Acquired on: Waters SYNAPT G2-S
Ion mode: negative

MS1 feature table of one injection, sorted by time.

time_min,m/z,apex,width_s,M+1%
11.17,465.209,3.2e2,10,-
11.17,184.098,2.4e2,16,-
11.19,351.138,3.1e2,8,-
11.19,385.189,2.2e2,20,-
11.21,393.102,3.6e2,11,-
11.21,399.229,3.5e2,10,-
11.21,378.154,3.5e2,10,-
11.21,128.928,3.0e2,16,-
11.23,441.250,3.4e3,10,25
11.23,433.095,2.5e2,6,-
11.23,449.069,2.5e2,12,-
11.25,361.164,2.0e3,9,22
11.25,377.139,4.3e2,12,-
11.25,316.946,2.9e2,18,-
11.25,214.965,2.8e2,18,-
11.25,354.146,2.4e2,10,-
11.26,357.156,3.1e2,6,-
11.28,248.962,5.1e2,9,-
11.28,377.244,2.5e2,4,-
11.28,382.172,2.3e2,10,-
11.30,485.275,2.0e3,10,31
11.30,380.154,3.0e2,17,-
11.31,183.012,5.6e2,19,-
11.31,395.127,5.2e2,16,-
11.31,369.123,2.3e2,21,-
11.33,529.301,1.4e3,9,25
11.33,323.167,3.3e2,28,-
11.33,617.352,3.1e2,12,-
11.33,320.934,2.8e2,44,-
11.33,267.142,2.4e2,17,-
11.35,379.154,1.7e3,18,16
11.35,573.326,7.3e2,11,-
11.35,411.092,3.9e2,9,-
11.38,273.075,3.8e2,10,-
11.38,337.036,3.0e2,31,-
11.39,397.330,1.6e3,5,-
11.39,187.097,3.1e2,12,-
11.39,396.141,3.0e2,12,-
11.39,245.011,2.8e2,15,-
11.41,367.213,1.5e3,10,24
